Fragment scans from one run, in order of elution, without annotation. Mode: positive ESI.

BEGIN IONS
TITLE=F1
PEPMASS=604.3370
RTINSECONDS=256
93.0360 37
131.0815 44
133.0818 70
133.0889 83
137.0660 28
150.0963 59
155.0636 79
155.0747 43
190.1264 28
206.2059 28
219.1346 48
221.1435 30
273.1125 32
295.0967 31
318.0398 40
324.1255 34
326.6590 40
331.1370 41
337.1523 44
361.1740 31
367.0580 50
378.2539 31
387.0826 39
388.1654 31
415.1833 29
438.2133 31
450.2133 37
455.1741 35
467.1385 37
508.3179 84
557.1707 75
559.1392 40
586.2695 33
587.3175 100
595.7986 37
602.0588 36
END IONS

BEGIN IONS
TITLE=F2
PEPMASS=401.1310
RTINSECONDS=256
83.0614 9
112.1135 26
114.0591 8
131.0448 11
133.0248 8
133.0748 10
137.0606 10
149.0302 16
150.1001 8
154.0867 8
156.0988 8
168.1011 8
175.0747 10
185.0885 10
190.1677 8
204.0772 45
213.0770 8
215.9918 9
216.0184 8
220.9533 100
221.0949 10
241.1250 9
246.1208 8
256.1416 9
261.9705 11
273.9987 10
274.1331 8
275.9791 11
276.9802 13
278.9836 14
279.0002 58
301.0636 22
326.1180 11
351.1477 9
355.1572 11
383.2171 12
END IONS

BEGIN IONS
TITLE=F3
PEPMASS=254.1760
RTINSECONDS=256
58.0666 13
86.0957 11
86.1004 11
91.0594 13
97.0674 12
100.1087 17
100.1180 49
101.1118 11
106.0620 11
106.0680 27
107.0877 9
110.1017 19
111.0523 12
113.0585 17
119.0292 10
124.0750 45
124.0836 22
126.0576 9
128.0659 28
134.0629 10
142.0872 9
142.1611 100
143.1600 11
165.0267 12
171.0793 8
173.0486 12
173.0783 13
179.0838 8
194.1056 13
194.1949 11
195.0918 25
196.0963 20
198.1558 9
204.9785 11
208.1042 9
210.1328 9
END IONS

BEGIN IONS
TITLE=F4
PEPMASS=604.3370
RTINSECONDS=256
89.0644 70
99.0422 68
99.0483 43
111.0449 92
112.1156 37
117.0477 22
133.0879 35
134.0995 25
151.0956 32
155.0702 100
155.0775 24
171.0715 27
195.1169 24
242.1487 22
260.1113 26
261.1358 46
263.0727 29
305.0591 22
312.1892 25
319.1409 22
335.0650 35
343.1672 22
348.6700 32
350.2036 27
355.2242 49
386.0984 22
409.0453 27
433.2890 22
448.1827 30
499.2734 22
543.2360 31
562.4863 23
586.2081 29
587.3120 56
587.3385 71
587.3558 26
END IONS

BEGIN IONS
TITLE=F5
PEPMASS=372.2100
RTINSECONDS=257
89.0556 17
96.0459 26
97.0332 18
98.0635 39
112.1189 33
116.0649 30
122.1013 19
132.0625 100
135.1245 19
142.1269 38
149.0266 26
157.0948 27
158.1233 62
177.0959 23
182.1223 25
192.0681 17
199.1174 19
204.9788 28
208.1350 17
212.1366 25
214.1398 67
214.1489 62
219.1278 17
220.1797 29
236.1237 19
237.0923 26
248.0992 24
254.1398 26
259.0965 22
272.1494 33
272.1597 66
290.1602 19
291.1612 17
331.1141 20
332.0913 17
337.2692 43
END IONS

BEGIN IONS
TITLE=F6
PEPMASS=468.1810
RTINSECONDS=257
72.0503 6
84.0849 15
107.0535 6
121.0297 9
132.0650 20
132.0720 9
144.1014 18
149.0244 100
150.0294 5
167.0378 15
204.9832 60
207.0659 23
213.0926 6
213.1035 15
214.0933 9
225.0822 11
225.0938 11
235.0449 13
269.9987 6
270.1324 5
288.1494 6
307.0631 19
337.2238 8
341.2621 6
344.1494 6
352.9974 49
353.9977 5
371.0228 7
379.2264 13
385.9608 5
385.9794 21
411.0439 11
429.0450 30
429.0644 52
430.0556 7
468.1841 7
END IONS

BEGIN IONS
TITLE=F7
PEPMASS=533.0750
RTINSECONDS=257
131.0741 3
204.9813 35
207.0727 3
232.9785 4
263.0177 3
263.0294 4
281.0812 2
291.0406 3
309.0325 13
352.9986 35
353.0172 12
359.0243 2
371.0188 4
411.0300 4
411.0486 3
429.0524 100
430.0527 14
430.0772 2
515.1193 2
515.1818 2
END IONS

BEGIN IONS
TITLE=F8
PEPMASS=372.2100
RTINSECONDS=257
70.0651 12
72.0480 12
85.0299 28
94.0706 11
97.0343 20
100.1108 11
112.1122 27
114.0567 16
116.0664 13
116.0774 30
132.0677 58
140.1128 12
149.0305 11
150.0193 12
150.0589 12
160.0576 13
190.9978 16
192.0783 12
203.0599 11
203.1438 9
214.1491 100
222.9911 9
227.1009 18
236.1203 11
245.1000 10
251.0961 9
259.1336 9
262.1047 12
272.1521 41
282.1906 9
283.2180 13
307.1866 12
313.1175 9
355.1461 14
355.1596 18
372.2123 22
END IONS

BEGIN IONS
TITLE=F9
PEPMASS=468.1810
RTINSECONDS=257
84.0877 5
114.0897 5
121.0281 5
132.0444 4
132.0647 19
132.0744 5
144.1070 5
149.0239 100
150.0300 6
167.0347 26
204.9850 52
206.0238 11
206.0380 6
207.0655 40
207.0760 9
208.0640 6
209.0772 5
213.0891 29
225.0919 13
235.0465 6
235.9891 5
281.0337 5
288.1404 4
297.0246 5
323.9855 11
338.2215 5
353.0005 44
353.9968 4
355.0010 6
379.2256 8
385.9722 24
386.9772 7
411.0421 10
429.0252 4
429.0519 43
430.0535 12
END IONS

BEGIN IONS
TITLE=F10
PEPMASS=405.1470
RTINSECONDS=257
96.0915 16
132.0644 50
133.0305 18
148.0594 18
149.0916 21
153.1250 27
166.0823 40
177.0570 21
179.0867 18
196.1770 27
207.0796 20
207.9693 21
213.0840 18
225.1008 16
228.1544 19
231.0847 26
234.0274 22
239.1048 23
251.1019 22
255.1066 27
256.1008 19
256.1208 17
268.1045 16
280.9811 22
287.1855 25
306.1454 24
307.1376 17
327.1409 17
347.1692 100
347.1835 35
348.1755 22
354.2344 16
360.1804 17
361.1716 21
365.1560 17
388.1617 26
END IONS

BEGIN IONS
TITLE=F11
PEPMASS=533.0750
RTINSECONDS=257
129.0608 2
204.9818 52
205.9832 2
205.9938 3
232.9768 9
232.9909 3
258.1379 3
263.0250 15
269.0457 4
309.0326 20
310.0489 3
326.1447 2
335.1148 2
352.9919 33
353.0079 27
354.0082 5
356.0843 2
357.0376 2
371.0082 13
371.9979 2
372.0181 2
397.7511 2
405.2214 2
411.0466 10
423.1787 3
429.0492 100
429.0646 34
430.0551 20
446.1405 2
448.2685 3
514.3328 2
515.1138 2
533.0758 2
END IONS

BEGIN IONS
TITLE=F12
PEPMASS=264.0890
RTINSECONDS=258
69.0489 4
81.0730 4
83.0584 4
93.9882 5
99.0500 3
107.0488 14
107.0607 6
107.0828 3
121.0275 16
133.0026 3
141.0066 6
141.0117 10
142.0171 3
148.0156 5
149.0231 100
150.0292 4
150.0354 4
151.0337 3
153.9828 3
153.9984 5
158.1252 3
159.0886 10
164.0753 3
166.0528 5
167.9973 5
175.1118 3
183.1145 5
200.1164 3
204.9828 5
210.0341 3
215.1227 4
219.1593 3
227.0557 4
234.1038 3
236.0973 5
247.1757 5
END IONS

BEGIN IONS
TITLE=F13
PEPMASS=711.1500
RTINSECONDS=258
352.9911 2
411.0415 4
429.0484 100
430.0504 12
487.0951 32
488.0983 3
488.1137 4
644.2772 3
657.6582 2
689.8539 3
END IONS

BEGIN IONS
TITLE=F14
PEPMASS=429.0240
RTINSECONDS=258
99.0098 16
114.0910 13
128.0776 19
147.0803 19
157.0484 100
164.1073 22
167.0369 13
179.0323 61
179.0410 28
192.1126 12
204.9851 12
209.1244 12
212.1239 14
213.0909 12
215.0600 23
215.0968 31
216.0958 12
223.0990 12
235.1324 16
255.0815 25
265.1390 13
298.2083 16
305.0934 32
308.1774 14
315.0301 22
325.0979 32
325.1094 13
339.1716 14
358.0472 12
365.2211 21
371.0935 20
372.1068 12
382.1792 15
383.1829 14
412.2437 14
412.2936 15
END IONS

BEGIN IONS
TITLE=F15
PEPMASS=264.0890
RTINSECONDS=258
69.0321 5
69.0434 5
77.0396 3
91.0595 7
93.9871 12
101.1151 4
107.0495 31
109.0772 5
119.0637 5
121.0277 19
132.0941 4
136.0820 7
137.0809 4
141.0100 25
141.0170 6
142.0145 5
145.0658 4
149.0238 100
150.0314 6
153.9964 3
158.0966 13
159.0920 8
160.1071 5
160.9926 5
165.0983 13
165.1326 4
166.0515 7
168.0021 3
173.1378 5
178.0648 4
182.9802 4
183.1229 3
191.1560 10
193.0391 4
211.0492 6
247.1853 3
END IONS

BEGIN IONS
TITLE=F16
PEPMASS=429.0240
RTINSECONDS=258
95.0496 10
99.0124 16
99.0882 13
105.0471 10
110.0648 15
112.1157 16
149.0219 27
157.0485 39
169.1170 15
170.1273 27
179.0348 100
194.1631 20
197.0450 12
200.1372 21
213.0924 12
215.0516 25
215.0665 24
215.0874 23
215.0956 35
216.0547 15
216.1385 13
255.0826 22
258.0670 18
308.1950 18
312.0608 19
315.1006 20
325.0892 38
326.3408 26
368.2172 12
371.1082 17
372.1025 21
372.6845 15
383.1329 13
385.1669 13
393.1537 20
411.2809 13
END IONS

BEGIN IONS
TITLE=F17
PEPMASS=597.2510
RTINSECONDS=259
114.0938 37
120.0872 13
204.9851 10
205.0596 14
227.1785 41
327.1783 10
337.0980 17
341.2365 12
341.2505 15
354.2552 13
355.2165 22
358.2810 22
399.0984 12
407.1797 13
424.1170 15
432.1993 10
452.7671 26
453.3416 12
453.3638 10
454.3135 12
454.3372 52
457.1930 12
467.3160 15
467.3286 40
468.3221 25
470.3753 15
486.2128 22
486.3261 13
486.3427 18
525.2430 16
530.1963 13
559.3704 11
575.7957 23
579.2421 13
580.3934 38
580.4120 100
END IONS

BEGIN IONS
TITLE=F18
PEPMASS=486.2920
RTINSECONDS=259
96.0811 9
114.0919 74
115.0870 9
115.0956 17
120.0880 10
152.0469 16
206.1240 10
207.0563 8
210.1612 15
227.1740 18
228.1569 44
228.1653 88
229.1601 19
242.1426 23
245.1888 10
263.0240 14
271.2818 12
287.0598 9
323.2322 10
340.2610 10
341.2361 69
341.2518 100
342.2526 38
352.9993 8
355.2239 9
355.2474 18
356.2380 15
358.2752 18
376.1510 8
418.1919 9
442.1710 8
451.2009 11
458.2839 15
468.3212 18
469.2144 17
469.3039 21
END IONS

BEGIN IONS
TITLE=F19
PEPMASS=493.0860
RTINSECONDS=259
107.0595 3
149.0227 22
149.0313 15
207.0672 20
208.0614 5
210.9984 5
242.0609 3
269.0399 100
269.0667 4
270.0485 10
275.1110 8
277.1120 5
280.1315 4
293.0476 6
301.0829 4
303.1393 5
348.1638 4
354.0874 3
357.0224 79
358.0275 9
359.0131 15
359.0255 8
359.2045 7
376.0457 8
379.7505 4
394.1273 4
410.9714 5
421.1551 4
429.1270 4
431.2339 7
440.3065 4
447.2905 6
450.2097 3
458.2318 4
476.1658 4
476.2176 5
END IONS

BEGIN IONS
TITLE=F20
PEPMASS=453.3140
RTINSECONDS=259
107.0506 18
114.0928 23
149.0233 44
189.0002 17
189.0075 16
207.0728 18
209.1635 76
210.1087 40
210.1490 54
212.1264 16
225.0494 23
226.0995 17
226.1908 53
227.1806 22
241.0868 35
244.1125 18
256.1656 23
265.0673 35
308.1658 29
321.2101 30
326.2772 26
332.9872 16
336.2296 58
337.0071 17
337.0241 60
354.1489 29
354.1661 77
355.0325 68
400.1807 28
413.0704 18
413.1397 19
435.2091 16
435.3347 100
435.3569 36
436.1630 17
436.3311 18
END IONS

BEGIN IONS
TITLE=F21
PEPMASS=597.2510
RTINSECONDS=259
114.0899 26
206.0579 33
210.0583 15
227.1794 18
228.1606 43
252.9982 13
269.0875 14
297.1233 26
319.1710 15
328.2502 16
337.2092 14
339.2846 17
340.1907 16
341.2469 71
354.2361 19
358.2594 31
363.1796 22
411.1100 15
448.2872 14
466.3624 13
467.3163 17
467.3410 15
468.3110 19
471.3556 40
485.3487 17
508.0940 26
511.0837 19
551.1866 18
551.2109 14
557.1498 16
570.1216 13
580.0905 13
580.4052 100
580.4402 13
581.3962 42
581.4228 16
END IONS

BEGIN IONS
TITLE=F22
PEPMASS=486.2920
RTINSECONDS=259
114.0939 62
115.0743 5
185.0800 5
192.0713 5
196.1680 9
201.0651 10
210.1462 10
227.1727 7
228.1641 69
242.1408 8
245.1908 13
263.0125 9
263.0295 11
317.0813 5
323.0565 5
323.2436 8
324.2554 5
325.0737 6
333.1592 5
337.2072 8
341.2466 100
342.2435 9
342.2542 14
348.1378 7
355.2290 7
368.1014 5
411.1015 7
445.1297 4
445.1612 5
450.3044 12
466.2753 5
468.2548 7
468.3010 13
469.1716 5
469.2998 8
469.3189 5
END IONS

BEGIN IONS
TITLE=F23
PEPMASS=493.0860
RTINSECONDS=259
133.0663 8
149.0225 30
166.0867 8
178.1214 8
207.0594 11
211.0076 14
242.1483 8
262.1364 11
269.0442 100
270.0445 21
271.1049 9
280.1713 8
284.1129 9
294.1516 11
299.1534 12
305.1504 8
326.1032 12
346.1224 8
357.0236 64
358.0279 17
361.1590 14
375.0421 18
380.2270 11
412.1421 8
417.0024 21
418.6673 8
421.1929 8
429.1194 10
431.1621 9
432.2270 13
433.1613 8
436.1850 8
448.2935 12
474.3142 8
475.1529 8
476.1990 16
END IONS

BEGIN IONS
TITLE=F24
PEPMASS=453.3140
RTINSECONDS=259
110.0669 14
154.0947 11
188.0763 15
189.0157 18
209.1320 12
209.1640 45
209.1743 49
209.1811 17
210.1457 50
210.1547 24
211.1425 20
229.0899 17
238.1695 11
241.0831 25
242.0460 10
279.1212 11
301.1540 16
308.1590 12
309.1458 12
309.2473 10
327.2918 10
335.2552 11
336.1674 15
336.2290 55
337.0251 13
337.2387 21
340.1901 16
343.3138 12
354.1636 21
373.3400 12
389.1431 11
413.1574 18
435.3328 100
435.3509 36
436.3334 31
444.8151 11
END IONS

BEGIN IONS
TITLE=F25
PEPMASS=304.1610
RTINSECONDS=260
83.0854 13
117.0678 44
117.0745 38
123.0485 13
124.8769 17
131.0489 100
141.0712 79
141.0834 22
144.0793 56
144.0872 19
145.0593 19
145.0689 24
149.0219 33
158.0969 32
159.0833 28
160.0802 22
162.0882 20
168.0775 28
168.0907 16
169.0646 69
170.0707 18
186.0896 69
186.0996 34
187.0769 74
188.0852 16
204.1016 26
204.1086 38
205.0947 14
205.1052 13
206.9326 16
217.1335 16
222.1201 17
240.0092 13
244.0985 13
258.1812 13
263.1440 16
END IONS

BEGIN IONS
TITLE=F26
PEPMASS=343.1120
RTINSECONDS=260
89.0593 13
114.0992 3
130.9647 4
131.0061 5
142.0721 5
143.0673 5
149.0236 100
150.0276 5
173.0859 5
176.9592 13
177.0564 4
179.0536 4
184.1819 4
192.0934 3
193.0531 4
199.1072 3
220.1620 4
220.9516 18
220.9635 31
227.0766 5
229.0678 8
243.1128 6
245.1935 7
254.0972 5
254.1245 5
261.1230 12
261.9626 5
262.1712 9
265.0168 5
266.0791 5
266.0917 10
285.0582 4
285.1403 4
316.1068 4
326.2835 4
326.3045 4
END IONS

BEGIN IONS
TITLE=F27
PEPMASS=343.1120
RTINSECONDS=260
89.0559 10
91.0575 7
112.1189 11
114.0527 7
114.0886 6
119.0866 6
120.1072 5
128.0774 7
132.0582 7
133.9807 5
146.1048 11
147.1245 7
149.0210 100
149.0290 72
150.0276 13
166.1328 6
176.9646 11
176.9740 8
185.1069 6
196.1926 6
215.0594 6
216.0715 5
218.0004 6
220.9542 57
223.1009 12
223.1284 7
227.0601 5
237.0887 6
240.0852 6
240.2030 9
243.1128 6
245.2086 6
261.1202 8
261.9708 8
325.1548 6
326.0821 6
END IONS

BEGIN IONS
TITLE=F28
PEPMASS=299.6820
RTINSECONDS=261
67.0571 5
85.0446 6
95.0888 6
96.0891 13
99.0937 6
100.1178 13
105.0690 14
111.0473 6
112.1098 7
114.0914 100
115.0924 6
133.0824 8
135.0448 8
138.0378 11
141.1143 13
147.1241 7
148.1191 15
148.1285 6
152.0627 10
161.0656 12
165.9772 6
182.1582 15
183.0858 6
196.1689 14
197.0680 6
198.1552 5
210.0453 5
210.0798 6
215.0888 16
216.0663 6
217.1087 16
218.0741 7
223.0824 11
230.2343 6
240.1140 11
269.0874 5
END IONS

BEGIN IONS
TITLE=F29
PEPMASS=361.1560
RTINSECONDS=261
105.0311 13
114.0962 24
115.0470 24
119.0921 23
125.0594 11
129.0667 13
132.0654 20
165.0222 11
176.9645 19
187.0847 30
201.0711 25
204.9941 14
222.9507 13
241.1099 13
243.0860 12
245.1054 18
245.1322 61
245.1455 17
255.1669 15
257.1450 33
259.1167 14
260.1354 13
262.1446 16
265.1360 17
270.1331 20
279.1081 21
289.1646 100
289.1797 19
290.2227 14
291.1305 18
303.1364 91
303.1523 59
304.1498 18
316.1966 12
344.1860 24
352.7380 29
END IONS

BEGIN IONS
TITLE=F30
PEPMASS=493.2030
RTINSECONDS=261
99.0503 13
129.1025 11
149.0258 31
149.0330 14
171.1837 9
179.0321 12
189.0603 12
207.0685 15
211.0047 10
222.0809 12
232.9876 18
245.1017 10
252.0782 12
259.1277 16
269.0418 100
270.0545 10
280.1301 9
288.1579 10
303.1532 11
326.1120 15
327.1119 10
334.3951 14
342.0909 10
357.0167 9
358.0210 19
359.0039 11
361.1930 11
367.2191 11
371.0049 10
377.0751 11
385.1794 18
388.7635 11
393.1216 12
412.1322 12
435.2128 23
458.2199 15
END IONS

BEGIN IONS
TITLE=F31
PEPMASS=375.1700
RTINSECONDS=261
79.0540 3
132.9855 2
135.0493 3
149.0255 16
167.0358 12
201.0688 2
201.0927 3
204.9814 26
206.9986 2
207.0602 2
225.0906 2
229.1521 3
239.9865 2
245.0997 2
254.1118 2
261.1081 3
261.1310 100
262.1321 7
290.1738 2
293.1868 2
317.1135 2
335.1475 3
345.1865 5
345.2015 6
345.2115 3
352.9974 12
371.0034 3
END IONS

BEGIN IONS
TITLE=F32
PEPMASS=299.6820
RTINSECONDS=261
56.0541 10
81.0671 11
100.1159 10
109.1027 8
111.0457 9
112.1182 11
114.0927 100
137.0362 16
137.0430 10
141.1138 19
145.9530 9
148.1308 26
159.0550 16
165.0591 23
167.0126 11
172.9761 12
174.9703 11
177.0165 9
182.0689 13
182.1546 23
183.0847 9
190.0444 10
196.1536 13
199.1767 16
210.1469 19
213.1971 9
218.0773 20
218.0950 14
218.9583 11
219.0749 16
230.1566 9
246.2306 13
254.0657 11
264.1813 25
282.1370 11
282.1593 9
END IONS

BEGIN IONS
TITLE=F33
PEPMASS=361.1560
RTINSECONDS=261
80.0507 20
107.0495 37
114.0939 14
122.0615 15
123.0560 15
132.0687 19
145.0535 12
149.0288 12
150.0336 15
197.0880 12
209.0049 13
213.0935 24
215.0897 46
215.0970 24
217.9648 18
220.9571 35
228.1593 18
234.9359 18
243.0478 16
245.0979 34
245.1348 18
259.1181 19
259.1288 21
262.1449 26
264.1758 30
279.1532 14
283.1124 15
289.1502 17
289.1661 100
290.1678 21
303.1360 76
303.1523 95
304.1374 13
304.1550 18
309.0195 12
344.1876 30
END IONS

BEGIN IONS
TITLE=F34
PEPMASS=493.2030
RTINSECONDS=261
72.0830 18
86.0669 10
107.0519 13
114.0996 19
120.0789 10
123.0772 8
149.0202 13
150.0288 7
178.0365 10
181.0738 10
185.0830 8
193.0675 8
211.0127 9
227.1714 7
251.1238 8
261.1588 18
269.0405 100
270.0560 9
287.0645 11
304.0688 9
305.1053 18
306.0614 13
312.0962 8
351.1471 16
353.9968 10
357.0161 17
359.0140 46
368.2018 10
379.1420 10
431.2126 8
435.1872 10
435.2327 10
448.1662 8
457.1304 8
472.2186 10
475.1920 11
END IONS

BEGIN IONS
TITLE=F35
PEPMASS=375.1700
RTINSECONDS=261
119.0545 3
149.0248 12
167.0357 13
174.0562 2
177.0555 3
186.0513 4
204.9794 42
204.9895 14
207.0601 3
207.0793 3
211.0810 3
240.1354 2
261.1324 100
262.1208 7
262.1334 5
262.1458 5
264.1460 3
293.0992 2
303.1442 4
345.1836 4
345.1979 6
352.9787 3
352.9973 22
358.1605 2
375.1687 11
END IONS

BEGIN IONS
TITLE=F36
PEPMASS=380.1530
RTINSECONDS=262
107.0501 59
137.0655 5
138.0900 35
138.0997 15
148.0774 6
149.0220 5
151.0854 5
153.0375 5
153.0729 5
163.0452 4
167.0770 5
189.1302 4
200.1317 6
207.0709 12
225.0938 100
226.0899 11
226.1008 12
237.0856 5
237.0981 13
243.0998 18
243.1124 6
267.1076 4
274.1482 9
281.1012 5
281.1898 5
319.1599 4
323.1475 6
327.1471 5
331.1264 7
331.1469 18
332.1404 11
335.1263 5
337.2376 6
353.0949 5
363.1952 10
380.1565 4
END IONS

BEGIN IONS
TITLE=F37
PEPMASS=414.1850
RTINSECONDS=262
114.0900 43
149.0307 61
150.0311 25
166.1278 31
190.0415 32
204.9748 29
204.9877 31
224.1305 28
226.0632 27
237.9548 27
244.1142 25
245.0341 30
253.1371 28
259.1165 80
264.1024 25
270.1865 25
281.2440 30
283.2421 37
290.1706 32
291.1241 27
301.0481 25
316.1289 28
317.1826 34
319.8541 25
333.1344 27
338.0298 41
350.1836 34
371.1838 48
378.3096 64
378.3257 28
379.1507 28
396.2128 48
396.3115 42
397.2004 61
408.9503 28
414.1888 100
END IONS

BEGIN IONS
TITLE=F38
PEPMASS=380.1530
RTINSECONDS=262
107.0470 20
107.0539 17
108.0507 8
114.0995 7
137.0603 9
138.0930 38
149.0307 7
151.0435 7
153.1123 7
179.0924 5
181.0641 7
190.0598 6
213.0917 14
225.0933 100
226.0899 21
226.1021 17
228.1049 9
232.0740 6
237.0983 6
239.0973 8
243.0941 13
243.1116 8
248.0926 5
257.1479 6
273.1969 7
274.1437 8
275.1545 9
280.0791 5
281.0994 7
313.1199 7
313.1356 5
323.1478 6
331.1327 26
350.2480 8
362.1653 6
363.1865 7
END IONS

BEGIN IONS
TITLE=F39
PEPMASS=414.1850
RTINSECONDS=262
86.0959 12
100.1101 25
114.0909 64
117.1412 14
119.0479 15
124.0788 12
138.1237 15
147.0937 16
149.0150 17
167.0451 36
172.1389 18
189.1095 13
194.1225 13
205.0780 16
213.0870 18
227.2098 14
239.1371 30
241.0948 22
245.0701 15
259.1187 15
265.2315 35
266.2248 16
274.2070 12
282.2550 26
283.2459 27
284.2623 25
297.1194 13
323.0825 15
332.0403 13
357.0232 20
371.1465 24
378.3145 100
396.2068 17
396.3219 45
397.3156 16
398.1313 17
END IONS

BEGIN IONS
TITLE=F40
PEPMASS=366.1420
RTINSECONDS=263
91.0506 3
92.0643 5
107.0508 15
112.1237 4
119.0462 3
119.0555 7
135.0474 6
137.0633 4
149.0249 28
153.0955 4
167.0811 6
176.9667 14
204.9706 9
205.9602 4
207.0685 4
207.1079 8
211.0760 6
213.0917 5
219.1066 5
220.9450 7
220.9575 13
220.9657 10
221.9597 4
222.9591 3
225.0921 100
226.0960 9
228.0760 4
237.0801 5
237.0967 5
279.1808 4
321.2517 5
331.1831 4
331.3097 5
338.1286 3
348.1385 5
348.1726 5
END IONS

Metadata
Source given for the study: cover crops
Preparation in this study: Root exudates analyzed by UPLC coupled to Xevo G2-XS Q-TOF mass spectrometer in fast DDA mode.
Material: root exudate
Project: CoverCrop RootExudates LCMS/MS DDA
